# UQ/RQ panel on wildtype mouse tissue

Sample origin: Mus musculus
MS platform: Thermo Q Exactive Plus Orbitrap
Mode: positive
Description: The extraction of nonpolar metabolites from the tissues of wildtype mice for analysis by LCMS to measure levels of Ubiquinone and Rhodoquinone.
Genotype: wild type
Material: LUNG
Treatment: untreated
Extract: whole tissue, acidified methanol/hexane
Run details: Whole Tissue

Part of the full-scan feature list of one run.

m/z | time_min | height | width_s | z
810.556 | 9.12 | 2.6e4 | 5 | -
900.679 | 9.12 | 2.6e4 | 2 | -
721.495 | 9.12 | 2.5e4 | 1 | -
633.435 | 9.12 | 2.4e4 | 2 | -
890.649 | 9.12 | 2.7e4 | 7 | -
638.609 | 9.12 | 2.6e4 | 8 | 1
814.650 | 9.13 | 4.2e4 | 8 | -
861.637 | 9.13 | 4.0e4 | 8 | -
817.593 | 9.13 | 3.2e4 | 38 | -
930.707 | 9.13 | 3.0e4 | 12 | -
969.716 | 9.13 | 2.9e4 | 2 | -
947.733 | 9.13 | 2.7e4 | 3 | -
993.678 | 9.13 | 2.6e4 | 3 | -
772.524 | 9.13 | 2.5e4 | 14 | -
749.530 | 9.13 | 2.4e4 | 19 | -
787.462 | 9.13 | 2.3e4 | 10 | -
647.464 | 9.13 | 4.3e4 | 1 | -
677.472 | 9.13 | 3.4e4 | 2 | -
829.629 | 9.13 | 3.1e4 | 9 | -
743.419 | 9.13 | 3.1e4 | 1 | -
811.587 | 9.13 | 3.1e4 | 3 | -
950.664 | 9.13 | 2.9e4 | 2 | -
952.698 | 9.13 | 2.9e4 | 3 | -
961.717 | 9.13 | 2.7e4 | 2 | -
753.485 | 9.13 | 2.5e4 | 4 | -
675.502 | 9.13 | 2.5e4 | 3 | -
788.599 | 9.13 | 2.5e4 | 5 | -
925.715 | 9.13 | 6.1e4 | 3 | -
677.476 | 9.13 | 3.8e4 | 10 | -
833.571 | 9.14 | 2.8e4 | 1 | -
621.440 | 9.15 | 5.5e4 | 2 | -
696.654 | 9.15 | 2.3e4 | 13 | 1
900.669 | 9.15 | 2.6e4 | 2 | -
954.730 | 9.15 | 2.5e4 | 4 | 1
899.702 | 9.16 | 4.3e4 | 1 | -
925.708 | 9.16 | 6.6e4 | 5 | -
969.725 | 9.16 | 3.1e4 | 1 | -
761.595 | 9.16 | 2.5e4 | 28 | -
671.452 | 9.16 | 2.4e4 | 2 | -
889.666 | 9.16 | 5.5e4 | 24 | -
785.582 | 9.16 | 3.6e4 | 11 | -
673.487 | 9.16 | 2.9e4 | 6 | -
675.506 | 9.16 | 2.7e4 | 1 | -
623.376 | 9.16 | 2.3e4 | 7 | -
924.748 | 9.17 | 4.4e4 | 3 | -
743.434 | 9.17 | 3.4e4 | 3 | -
679.465 | 9.17 | 3.3e4 | 2 | -
901.700 | 9.17 | 3.3e4 | 2 | -
877.577 | 9.17 | 2.6e4 | 3 | -
758.589 | 9.17 | 2.6e4 | 8 | -
971.747 | 9.17 | 2.5e4 | 5 | -
796.643 | 9.17 | 2.4e4 | 10 | 1
833.419 | 9.17 | 2.3e4 | 10 | -
773.555 | 9.17 | 3.7e4 | 11 | -
635.407 | 9.17 | 3.4e4 | 2 | -
637.395 | 9.17 | 3.1e4 | 13 | -
829.628 | 9.17 | 3.0e4 | 5 | -
993.677 | 9.17 | 2.8e4 | 1 | 1
942.729 | 9.17 | 2.7e4 | 3 | -
903.623 | 9.17 | 2.6e4 | 1 | -
888.743 | 9.17 | 2.4e4 | 3 | -
793.554 | 9.17 | 3.2e4 | 6 | -
950.675 | 9.17 | 3.0e4 | 5 | -
644.495 | 9.17 | 3.0e4 | 2 | -
993.669 | 9.17 | 2.5e4 | 2 | 1
777.576 | 9.17 | 2.4e4 | 11 | -
621.430 | 9.18 | 5.4e4 | 5 | -
734.572 | 9.18 | 3.1e4 | 63 | -
743.419 | 9.18 | 2.9e4 | 3 | -
721.489 | 9.18 | 2.6e4 | 9 | -
671.468 | 9.18 | 2.4e4 | 14 | -
644.371 | 9.18 | 2.3e4 | 4 | -
951.684 | 9.18 | 6.9e4 | 11 | 1
615.590 | 9.18 | 6.2e4 | 7 | -
639.337 | 9.18 | 6.0e4 | 5 | -
926.699 | 9.18 | 4.6e4 | 10 | -
967.648 | 9.18 | 4.5e4 | 2 | -
899.709 | 9.18 | 4.4e4 | 2 | -
880.597 | 9.18 | 4.4e4 | 26 | -
929.703 | 9.18 | 4.2e4 | 4 | -
679.455 | 9.18 | 3.7e4 | 1 | -
923.633 | 9.18 | 3.7e4 | 11 | -
751.496 | 9.18 | 3.0e4 | 7 | -
800.573 | 9.18 | 2.7e4 | 9 | -
830.641 | 9.18 | 2.6e4 | 15 | -
688.398 | 9.18 | 2.6e4 | 14 | -
851.570 | 9.18 | 2.6e4 | 7 | -
825.585 | 9.18 | 2.5e4 | 3 | -
963.729 | 9.18 | 2.5e4 | 13 | 1
788.595 | 9.18 | 2.3e4 | 2 | -
872.751 | 9.19 | 3.0e4 | 3 | -
839.661 | 9.19 | 3.9e4 | 2 | -
862.633 | 9.19 | 2.6e4 | 5 | -
833.563 | 9.20 | 2.8e4 | 3 | -
900.667 | 9.20 | 2.7e4 | 3 | -
665.456 | 9.20 | 5.8e4 | 7 | -
866.694 | 9.20 | 3.7e4 | 1 | -
645.454 | 9.20 | 2.5e4 | 8 | -
924.780 | 9.21 | 4.8e4 | 3 | -
809.545 | 9.21 | 2.4e4 | 1 | -
